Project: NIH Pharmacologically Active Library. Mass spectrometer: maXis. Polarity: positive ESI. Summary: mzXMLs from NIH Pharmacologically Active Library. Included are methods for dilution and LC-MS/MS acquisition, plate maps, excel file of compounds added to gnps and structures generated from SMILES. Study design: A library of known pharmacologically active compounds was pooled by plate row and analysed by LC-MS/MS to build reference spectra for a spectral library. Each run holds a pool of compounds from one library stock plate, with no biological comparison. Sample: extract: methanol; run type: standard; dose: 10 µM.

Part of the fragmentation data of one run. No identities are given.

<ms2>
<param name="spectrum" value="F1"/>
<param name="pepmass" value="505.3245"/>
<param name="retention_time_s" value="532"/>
<masses>94.064 111.018 119.085 129.985 135.112 210.910 223.076 244.172 246.154 266.945 273.170 315.265 368.186 370.029 373.175 376.265 419.264 420.222 428.426 432.759 445.736 448.202 450.324 455.806 460.402 460.868 467.386 468.333 469.350 487.240 488.435 492.504 503.327 503.416</masses>
<heights>87 60 71 68 83 59 75 49 70 56 54 62 57 57 75 62 54 60 51 54 63 54 56 62 54 70 63 49 84 59 56 70 54 100</heights>
</ms2>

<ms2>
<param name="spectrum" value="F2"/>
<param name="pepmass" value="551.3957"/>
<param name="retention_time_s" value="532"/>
<masses>120.097 127.032 133.072 140.026 171.058 172.802 194.972 243.103 246.182 250.171 297.805 298.354 327.165 364.183 369.197 371.386 372.206 425.198 457.324 477.422 481.335 498.765 508.372 510.407 511.420 512.388 518.815 535.430 536.512 548.319 548.472 548.521 548.585 549.379</masses>
<heights>91 73 73 65 78 67 96 95 55 65 78 67 78 96 76 67 73 71 69 64 69 82 67 65 71 100 58 62 65 65 62 67 56 76</heights>
</ms2>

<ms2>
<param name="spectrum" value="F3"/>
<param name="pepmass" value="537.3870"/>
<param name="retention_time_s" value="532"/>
<masses>93.069 107.089 122.097 133.932 133.983 151.057 162.104 182.132 215.184 226.949 262.857 265.964 294.796 300.062 315.831 316.110 318.780 318.805 369.200 371.232 381.285 407.312 408.797 422.355 475.289 495.277 497.379 498.423 500.387 501.293 532.849 534.196 534.467 534.808 535.353 537.386</masses>
<heights>35 28 36 28 29 35 35 28 26 26 27 30 34 26 35 32 31 31 38 31 27 26 31 26 38 29 32 31 30 32 29 26 29 44 57 100</heights>
</ms2>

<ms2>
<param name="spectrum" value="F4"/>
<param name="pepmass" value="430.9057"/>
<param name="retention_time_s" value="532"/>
<masses>107.086 123.097 131.089 135.098 147.087 155.962 158.967 159.107 161.026 173.210 186.085 219.176 224.136 225.153 236.985 241.202 250.142 269.164 328.173 329.155 339.886 344.219 356.141 363.268 385.194 387.255 397.224 398.280 414.290 415.344 427.907 428.294 428.354 428.432 428.500 429.322</masses>
<heights>36 44 30 26 28 30 64 26 21 35 28 27 24 29 37 27 21 26 48 19 17 24 24 45 27 28 25 20 35 20 24 58 41 26 46 100</heights>
</ms2>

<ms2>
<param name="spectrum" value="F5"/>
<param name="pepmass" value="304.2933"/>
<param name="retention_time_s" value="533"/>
<masses>59.926 90.906 91.055 93.055 116.055 120.079 121.085 124.166 144.085 145.096 147.101 150.095 159.097 168.078 172.110 179.010 189.100 194.120 212.235 213.244 215.935 216.942 218.190 230.144 232.208 236.012 244.122 248.094 250.168 270.119 274.131 275.137 276.145 285.198 287.158 290.167</masses>
<heights>16 18 41 25 20 19 22 22 25 32 23 30 18 26 28 21 18 17 100 24 22 19 17 23 18 16 22 24 21 22 17 17 38 25 29 18</heights>
</ms2>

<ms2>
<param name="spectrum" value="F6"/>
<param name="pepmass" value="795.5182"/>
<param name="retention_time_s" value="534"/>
<masses>131.162 134.089 147.099 158.967 184.887 205.191 220.173 233.171 238.105 243.110 243.942 244.944 255.068 267.098 273.183 359.036 371.241 373.933 388.227 404.000 438.292 443.432 485.282 569.455 571.499 575.388 605.605 657.617 678.404 686.472 739.391 753.363 774.501 788.931 793.535 793.575</masses>
<heights>55 50 60 55 60 46 51 50 43 44 60 48 45 46 44 69 58 56 55 57 43 44 68 50 56 60 60 48 68 46 42 50 70 50 100 46</heights>
</ms2>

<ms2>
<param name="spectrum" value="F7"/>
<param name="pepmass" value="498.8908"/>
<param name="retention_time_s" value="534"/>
<masses>114.093 129.990 135.115 137.137 140.960 156.089 158.964 159.117 159.975 164.064 173.136 175.146 189.084 198.134 204.186 226.952 246.210 265.964 273.117 273.242 291.868 305.204 313.797 352.268 359.130 370.236 396.205 442.209 452.963 466.328 483.416 496.261 496.323 496.355 497.317 497.359</masses>
<heights>45 32 44 44 31 30 100 39 52 36 40 40 38 26 35 38 31 34 28 43 38 26 27 28 35 35 43 40 33 43 30 27 39 28 32 57</heights>
</ms2>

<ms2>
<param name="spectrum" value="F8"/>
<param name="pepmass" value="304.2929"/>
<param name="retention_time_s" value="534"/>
<masses>89.118 91.055 92.054 136.109 137.153 144.078 159.100 172.110 183.111 204.127 204.158 204.181 204.961 208.107 212.236 213.149 213.239 214.169 214.242 233.125 242.158 246.742 248.144 261.121 262.090 264.985 273.144 275.121 277.135 284.184 286.214 290.167 302.184 302.252 302.298 304.294</masses>
<heights>19 44 37 25 29 32 29 32 34 26 25 24 27 23 100 22 27 26 30 23 22 21 25 24 23 25 26 31 25 21 23 21 47 20 24 22</heights>
</ms2>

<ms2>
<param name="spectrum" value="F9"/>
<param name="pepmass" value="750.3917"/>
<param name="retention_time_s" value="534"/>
<masses>117.086 131.046 205.200 228.857 251.135 253.084 319.069 322.209 329.148 385.217 387.210 409.767 443.168 448.149 472.084 473.166 503.214 572.232 628.940 629.914 645.621 652.009 664.038 670.950 677.339 693.353 694.356 695.347 696.349 697.348 709.375 710.382 711.377 712.386 713.812 742.507</masses>
<heights>5 6 6 7 5 6 5 5 5 5 9 7 7 5 6 5 6 5 5 6 6 5 6 5 7 17 19 20 7 11 100 37 74 36 7 6</heights>
</ms2>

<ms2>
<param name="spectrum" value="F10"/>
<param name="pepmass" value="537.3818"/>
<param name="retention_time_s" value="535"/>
<masses>91.067 105.858 123.117 129.991 132.073 139.074 150.132 159.128 161.130 174.126 184.890 221.223 222.860 237.157 238.047 265.963 271.252 313.127 363.780 369.199 377.197 389.715 396.808 411.202 426.336 426.423 445.257 453.214 491.269 493.410 496.736 522.689 535.326 535.388 535.531 537.389</masses>
<heights>28 27 44 100 31 37 25 29 27 34 26 30 28 32 31 24 36 24 27 38 24 24 32 25 31 27 31 29 34 38 31 36 34 35 33 87</heights>
</ms2>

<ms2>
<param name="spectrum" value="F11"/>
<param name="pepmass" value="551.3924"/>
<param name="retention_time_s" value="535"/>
<masses>107.102 108.081 150.139 156.114 187.083 209.151 283.279 285.188 294.117 294.284 296.323 299.362 307.242 349.286 355.083 360.176 369.189 383.310 387.201 395.295 399.015 403.325 426.234 462.258 465.254 468.325 480.027 485.300 508.364 511.387 512.391 535.518 549.336 549.368 549.426 549.719</masses>
<heights>57 76 57 51 54 55 54 43 53 53 50 100 47 41 44 40 76 53 45 46 41 57 79 39 55 43 45 67 50 50 46 40 50 55 90 69</heights>
</ms2>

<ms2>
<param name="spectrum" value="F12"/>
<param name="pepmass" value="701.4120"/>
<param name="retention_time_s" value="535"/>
<masses>136.097 137.125 179.992 184.098 184.893 188.081 216.922 226.951 227.955 228.141 257.228 264.208 268.179 271.154 294.773 333.288 342.092 367.770 377.228 384.165 410.326 439.204 440.208 450.375 501.378 589.306 612.088 629.333 634.578 644.354 645.378 646.378 659.287 660.085 664.321 699.443</masses>
<heights>27 18 20 19 22 24 18 29 26 18 20 19 19 18 28 18 18 18 27 21 18 18 19 19 18 51 18 32 20 28 100 69 20 27 22 23</heights>
</ms2>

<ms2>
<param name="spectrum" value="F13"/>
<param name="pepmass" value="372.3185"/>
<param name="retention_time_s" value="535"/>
<masses>134.089 147.099 148.117 166.092 180.968 186.134 188.085 192.101 214.116 230.153 231.160 233.165 244.169 246.186 259.198 272.204 286.221 287.235 288.735 296.114 312.237 313.723 315.350 325.328 331.195 335.775 342.272 356.089 356.291 357.305 358.192 358.323 359.330 370.217 370.313 372.324</masses>
<heights>9 11 9 9 7 7 9 8 6 5 7 9 10 11 8 8 7 10 8 7 6 8 7 8 8 9 8 9 47 16 9 8 6 6 16 100</heights>
</ms2>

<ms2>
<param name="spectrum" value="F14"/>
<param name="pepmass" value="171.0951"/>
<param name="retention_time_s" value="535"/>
<masses>85.926 103.052 115.049 129.055 131.075 141.052 154.064 155.062 156.076 158.099</masses>
<heights>74 61 67 100 46 67 72 67 39 70</heights>
</ms2>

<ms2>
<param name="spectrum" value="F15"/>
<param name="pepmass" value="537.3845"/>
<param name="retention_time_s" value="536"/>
<masses>129.987 130.991 132.838 133.102 135.114 179.879 188.152 197.960 215.146 236.881 254.070 268.267 274.804 282.321 295.145 318.794 325.277 331.180 352.828 363.291 365.122 369.199 386.272 403.188 445.265 481.257 482.480 491.519 494.299 496.369 523.490 534.342 534.377 535.282 535.415 535.821</masses>
<heights>82 79 68 71 55 61 82 65 63 77 66 77 55 63 68 85 56 58 84 100 58 60 65 56 63 65 66 77 69 60 60 61 61 73 71 73</heights>
</ms2>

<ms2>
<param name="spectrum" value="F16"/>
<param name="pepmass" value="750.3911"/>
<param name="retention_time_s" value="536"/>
<masses>173.210 214.183 226.963 250.958 265.205 288.965 315.049 317.061 331.132 332.148 354.801 387.199 449.150 488.189 525.623 575.374 582.773 631.421 637.309 653.322 654.311 655.309 669.738 693.342 694.348 695.347 696.337 708.402 709.378 709.481 710.385 711.374 711.459 712.376 713.383 747.716</masses>
<heights>3 3 3 3 3 3 4 3 5 3 3 4 3 4 4 5 4 6 4 8 6 4 3 14 8 6 6 5 100 3 48 38 3 14 5 3</heights>
</ms2>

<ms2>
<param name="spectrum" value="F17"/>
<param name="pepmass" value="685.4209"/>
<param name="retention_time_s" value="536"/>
<masses>51.926 147.057 148.061 149.047 149.104 189.996 207.031 221.080 224.923 225.040 238.904 241.081 281.053 286.019 296.902 301.070 303.017 326.986 341.018 355.070 359.028 361.017 401.992 402.993 421.002 430.094 431.145 453.323 474.996 570.471 603.388 656.586 682.776 683.436 683.456 685.429</masses>
<heights>11 11 10 14 11 10 25 18 11 12 11 10 12 13 11 17 11 10 28 11 16 13 11 10 10 10 11 11 15 10 10 11 10 21 10 100</heights>
</ms2>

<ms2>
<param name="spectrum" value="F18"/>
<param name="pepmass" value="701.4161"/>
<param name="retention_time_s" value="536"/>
<masses>158.967 202.132 206.119 223.065 225.039 226.952 242.895 243.134 255.150 270.967 281.055 282.060 297.029 374.715 383.116 419.301 432.883 439.192 440.204 468.298 538.404 588.283 589.304 597.170 629.337 638.394 644.361 645.364 646.368 676.906 685.433 697.710 697.773 698.980 699.484 701.422</masses>
<heights>18 17 15 16 16 29 21 16 18 16 16 17 19 18 20 16 17 30 27 17 16 16 43 16 32 17 41 100 75 21 17 20 23 16 22 17</heights>
</ms2>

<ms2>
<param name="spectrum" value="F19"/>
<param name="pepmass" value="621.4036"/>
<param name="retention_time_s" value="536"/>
<masses>121.857 128.953 143.104 147.074 158.969 163.106 198.123 203.067 226.949 240.962 242.955 243.137 249.048 277.214 282.990 374.322 394.254 408.292 411.135 447.254 447.305 455.210 510.261 511.244 553.350 554.406 564.360 577.339 578.340 579.336 580.323 589.372 611.251 618.387 619.164 619.390</masses>
<heights>24 24 31 33 27 28 30 24 28 100 28 25 26 26 24 28 25 32 46 24 24 23 28 25 24 35 24 59 33 49 36 31 27 30 31 59</heights>
</ms2>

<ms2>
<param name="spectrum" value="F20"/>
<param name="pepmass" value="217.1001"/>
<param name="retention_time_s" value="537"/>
<masses>130.058 141.050 144.077 157.093 158.095 159.107 167.073 171.097 186.077 187.132 187.211 189.100 197.115</masses>
<heights>73 37 100 48 81 90 62 87 90 73 40 83 75</heights>
</ms2>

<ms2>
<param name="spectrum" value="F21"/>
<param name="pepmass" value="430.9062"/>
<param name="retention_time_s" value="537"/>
<masses>90.976 94.062 109.101 115.075 121.107 122.094 124.972 144.077 149.138 158.964 170.117 176.881 182.806 182.895 201.163 226.952 231.811 241.127 242.114 249.177 259.175 261.124 274.134 322.869 331.162 382.335 412.352 413.361 413.796 414.201 428.290 428.372 429.242 429.319 429.355 429.402</masses>
<heights>23 29 23 33 35 25 25 29 31 100 29 17 20 7 21 28 19 19 30 25 28 20 15 26 38 28 21 28 7 19 14 25 17 69 18 20</heights>
</ms2>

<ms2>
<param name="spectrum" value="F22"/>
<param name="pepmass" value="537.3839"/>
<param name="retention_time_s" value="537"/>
<masses>101.056 107.088 109.103 114.092 150.034 158.957 190.870 197.971 201.016 221.154 227.087 243.022 256.200 261.262 265.039 281.061 283.054 283.271 318.787 319.246 320.830 336.800 355.150 369.222 370.188 374.306 426.792 428.356 441.200 445.971 452.383 518.343 534.499 535.334 535.475 537.391</masses>
<heights>7 10 8 8 8 8 9 9 7 8 8 9 7 7 7 7 7 7 7 8 8 8 7 8 7 8 7 7 7 8 8 7 7 9 13 100</heights>
</ms2>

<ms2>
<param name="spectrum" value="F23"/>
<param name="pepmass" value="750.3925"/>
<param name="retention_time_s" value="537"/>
<masses>190.161 216.915 221.101 265.957 274.127 299.017 331.137 333.066 383.172 387.214 419.177 426.216 442.309 487.164 487.345 489.184 507.201 541.146 631.423 632.431 644.387 653.321 655.324 661.025 693.343 694.353 695.349 696.333 709.283 709.377 710.384 711.378 712.382 713.393 747.384 750.395</masses>
<heights>5 3 3 3 3 3 3 5 3 3 3 3 3 4 4 5 3 4 5 4 3 3 5 4 21 11 13 7 3 100 43 50 25 5 3 4</heights>
</ms2>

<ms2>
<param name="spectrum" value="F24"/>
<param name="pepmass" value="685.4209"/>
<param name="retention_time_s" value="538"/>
<masses>115.941 147.068 149.044 207.034 209.020 213.046 221.083 225.037 226.943 281.046 285.009 313.116 327.073 340.694 341.023 343.000 346.182 353.760 355.976 356.077 359.026 361.044 375.227 402.992 429.092 501.422 519.376 551.862 553.331 554.853 599.560 600.360 659.097 671.559 683.424 683.837</masses>
<heights>40 40 88 67 40 41 58 100 50 83 53 38 39 35 64 37 40 43 38 37 97 49 40 39 39 39 36 38 36 42 36 35 37 39 92 36</heights>
</ms2>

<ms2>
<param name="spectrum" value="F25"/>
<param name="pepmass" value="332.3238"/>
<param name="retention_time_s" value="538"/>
<masses>91.054 149.123 150.102 168.209 184.114 192.070 197.118 199.149 201.134 212.245 217.100 218.039 222.141 234.190 240.235 240.270 241.266 269.096 272.101 274.177 274.779 275.133 277.184 285.083 288.234 297.053 301.166 303.152 330.241 330.275 330.308 330.344</masses>
<heights>73 28 38 33 29 27 18 25 35 29 18 44 37 37 29 100 21 29 26 31 4 26 16 29 21 33 26 25 26 36 21 36</heights>
</ms2>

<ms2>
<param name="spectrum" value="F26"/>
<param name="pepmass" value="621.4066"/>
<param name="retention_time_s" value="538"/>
<masses>108.081 142.935 143.026 145.104 154.954 158.120 159.115 164.937 168.938 170.939 175.141 184.930 186.951 188.939 222.951 240.957 241.957 242.955 243.954 263.894 265.974 369.194 409.145 410.149 411.136 454.198 455.225 510.281 537.384 577.331 578.339 579.333 609.057 619.395 619.446 621.414</masses>
<heights>9 7 8 8 8 9 8 7 11 8 9 8 12 12 8 80 10 51 13 11 16 9 28 9 11 16 13 11 8 37 20 13 8 13 11 100</heights>
</ms2>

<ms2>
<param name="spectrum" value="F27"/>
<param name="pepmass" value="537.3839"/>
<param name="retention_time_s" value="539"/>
<masses>75.097 92.986 109.099 113.040 129.986 131.077 143.016 149.043 173.103 190.877 217.182 255.029 271.334 274.800 276.191 311.144 316.900 330.348 357.013 369.211 370.206 400.420 428.434 481.335 484.554 491.255 491.374 495.370 499.196 500.798 501.324 515.741 521.493 535.374 535.465 535.508</masses>
<heights>43 51 84 37 51 51 41 40 39 41 43 50 52 74 40 36 43 45 43 100 73 40 37 37 44 48 45 53 42 45 41 41 42 43 37 45</heights>
</ms2>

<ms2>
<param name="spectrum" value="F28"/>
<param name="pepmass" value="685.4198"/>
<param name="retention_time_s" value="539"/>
<masses>147.065 148.055 150.044 154.019 161.109 195.103 207.031 210.073 220.176 221.084 223.064 239.097 252.885 267.000 268.975 281.048 282.038 290.275 342.019 343.014 357.074 359.026 361.026 362.009 400.996 429.070 429.100 564.530 565.173 615.460 643.477 664.432 681.462 682.687 682.942 683.610</masses>
<heights>61 57 60 55 53 61 76 60 63 99 61 100 54 57 55 64 59 59 54 68 58 70 93 63 72 57 100 58 64 54 71 55 58 54 59 60</heights>
</ms2>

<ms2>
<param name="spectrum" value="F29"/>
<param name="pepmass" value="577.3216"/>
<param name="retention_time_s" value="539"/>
<masses>96.997 100.113 107.971 111.115 124.935 135.001 147.120 168.938 169.943 170.938 187.819 198.939 222.950 240.840 240.960 241.966 242.958 269.249 346.786 376.300 379.228 409.147 410.142 411.148 412.149 413.165 488.470 517.432 521.352 532.353 537.413 543.338 556.698 574.424 575.371 575.408</masses>
<heights>32 30 28 32 27 23 30 54 28 81 26 27 62 24 100 49 57 31 29 31 25 70 51 94 27 25 24 27 32 27 37 32 40 34 66 47</heights>
</ms2>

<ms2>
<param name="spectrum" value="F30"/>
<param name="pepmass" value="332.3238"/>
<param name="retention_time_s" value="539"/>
<masses>70.922 91.053 129.988 130.070 151.907 158.095 163.959 183.960 196.113 210.084 210.104 213.153 218.872 220.161 229.116 229.170 234.123 240.269 241.266 242.275 245.227 246.182 253.067 253.132 262.144 265.046 269.109 271.927 272.157 287.151 289.144 301.163 301.999 313.321 316.184 332.325</masses>
<heights>34 100 47 30 33 36 32 24 36 42 36 34 53 37 25 40 35 89 34 38 52 34 36 29 48 31 31 42 36 24 21 35 19 43 32 65</heights>
</ms2>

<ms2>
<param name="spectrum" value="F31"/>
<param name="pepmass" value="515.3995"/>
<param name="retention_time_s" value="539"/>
<masses>56.048 89.007 104.997 105.038 105.068 109.103 115.023 119.089 143.019 145.006 147.123 162.038 167.083 172.109 208.124 232.193 233.219 268.173 273.258 275.794 279.176 293.721 312.328 338.127 354.820 381.790 426.274 477.320 489.311 494.715 499.481 500.415 512.428 513.323 513.387 515.394</masses>
<heights>42 51 46 33 36 36 35 56 100 42 33 44 34 40 39 36 42 37 43 34 40 34 41 40 42 39 36 34 35 48 42 54 42 49 40 57</heights>
</ms2>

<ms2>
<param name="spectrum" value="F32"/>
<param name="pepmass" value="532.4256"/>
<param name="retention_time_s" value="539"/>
<masses>81.911 89.003 105.005 109.014 115.023 133.026 135.028 142.992 143.017 144.016 158.095 158.957 162.028 170.055 177.019 183.175 233.794 273.696 279.196 293.179 319.246 369.195 388.227 399.397 447.275 463.375 475.337 479.577 487.311 488.330 489.267 493.379 529.401 529.457 530.379 530.454</masses>
<heights>18 28 21 15 17 15 21 17 100 19 16 20 19 17 17 17 19 21 14 16 16 13 14 17 16 16 14 18 16 16 15 16 16 30 15 18</heights>
</ms2>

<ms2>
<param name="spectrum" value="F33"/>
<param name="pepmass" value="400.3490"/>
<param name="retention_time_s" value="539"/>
<masses>98.096 105.066 117.056 119.072 121.004 161.135 174.089 184.098 185.120 188.217 218.154 225.144 227.033 230.158 230.997 232.217 244.167 258.184 265.983 275.124 296.117 299.111 299.139 300.245 311.284 327.946 331.126 340.165 357.227 374.341 384.311 385.170 386.343 387.345 398.234 400.354</masses>
<heights>9 19 10 9 7 8 8 9 8 7 11 7 9 10 9 9 19 7 9 7 9 12 9 10 7 7 7 10 9 8 16 12 8 8 9 100</heights>
</ms2>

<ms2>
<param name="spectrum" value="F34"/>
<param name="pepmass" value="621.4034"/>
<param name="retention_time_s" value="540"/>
<masses>133.086 149.124 163.117 168.939 170.934 171.110 178.929 187.947 196.947 198.935 211.040 222.941 223.957 224.279 231.223 233.192 240.958 241.960 242.958 258.195 311.291 398.135 409.145 410.132 411.143 412.149 428.859 452.988 489.593 577.330 578.336 579.329 580.317 581.327 608.169 619.425</masses>
<heights>10 9 10 40 10 10 9 9 9 9 9 14 9 12 9 9 100 19 91 9 9 18 65 18 48 12 9 9 9 58 26 43 22 12 10 15</heights>
</ms2>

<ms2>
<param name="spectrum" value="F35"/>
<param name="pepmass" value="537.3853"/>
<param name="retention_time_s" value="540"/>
<masses>97.100 111.148 123.115 129.993 157.020 189.163 215.780 235.774 262.057 282.261 323.227 324.782 329.094 338.164 369.205 370.212 386.374 410.399 411.448 422.699 432.287 438.834 440.186 443.197 454.163 461.527 495.393 533.488 534.324 534.661 535.165 535.455</masses>
<heights>32 26 28 29 29 28 25 25 25 24 30 29 27 25 100 48 25 25 26 28 26 25 27 30 27 30 26 31 27 34 28 41</heights>
</ms2>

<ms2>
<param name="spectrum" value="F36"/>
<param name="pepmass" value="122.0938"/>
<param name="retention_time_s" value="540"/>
<masses>106.064 107.072 109.085 122.096</masses>
<heights>61 100 17 28</heights>
</ms2>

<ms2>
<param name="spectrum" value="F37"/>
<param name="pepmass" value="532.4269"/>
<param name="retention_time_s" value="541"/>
<masses>59.027 64.044 85.035 103.874 103.990 105.001 110.064 115.020 123.011 126.896 133.093 136.118 137.100 142.814 142.952 143.016 144.019 145.095 158.182 161.026 162.030 163.018 211.767 276.165 299.067 301.201 317.322 337.235 364.783 369.197 386.746 387.239 395.809 463.037 529.456 530.388</masses>
<heights>9 9 10 9 12 19 10 10 10 9 11 10 9 11 12 100 17 9 10 19 11 12 11 9 9 9 11 10 11 10 10 9 9 15 18 10</heights>
</ms2>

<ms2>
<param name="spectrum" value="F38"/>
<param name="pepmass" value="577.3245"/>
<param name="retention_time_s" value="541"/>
<masses>66.049 82.119 122.092 141.826 147.106 161.927 167.835 168.935 182.941 185.969 186.953 196.946 198.930 222.946 240.871 240.958 241.959 242.956 243.215 243.962 273.170 336.129 388.404 409.138 411.144 412.145 424.321 426.751 427.331 469.445 536.384 541.434 574.399 575.369 575.397 577.323</masses>
<heights>10 9 9 11 8 10 8 29 8 10 21 15 8 14 9 100 10 41 8 8 8 9 8 40 20 10 8 10 8 8 9 8 11 9 13 20</heights>
</ms2>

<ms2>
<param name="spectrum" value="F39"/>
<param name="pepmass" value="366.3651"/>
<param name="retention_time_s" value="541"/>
<masses>91.048 100.078 107.045 108.087 111.084 114.088 121.107 125.097 128.100 135.116 150.149 163.146 179.873 203.906 212.132 220.205 222.126 247.211 267.193 268.299 284.301 293.281 295.152 295.268 307.224 308.205 322.262 324.335 324.370 330.055 350.354</masses>
<heights>37 100 42 38 49 42 14 55 37 40 60 46 5 5 38 40 9 25 53 40 28 38 46 10 38 28 29 55 49 43 33</heights>
</ms2>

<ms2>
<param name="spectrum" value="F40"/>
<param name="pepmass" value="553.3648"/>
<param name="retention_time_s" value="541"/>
<masses>52.016 108.081 109.101 133.081 136.113 137.125 163.038 165.159 174.149 241.032 263.190 265.186 271.285 298.345 299.180 299.345 314.209 332.185 369.208 384.233 389.652 398.773 439.347 452.256 468.337 479.281 504.328 510.408 511.394 515.285 515.325 536.517 550.627 551.374 551.636 553.369</masses>
<heights>26 23 23 23 20 18 24 18 21 19 18 18 22 19 19 18 35 19 22 19 21 18 19 22 22 22 19 20 38 31 23 23 100 27 57 19</heights>
</ms2>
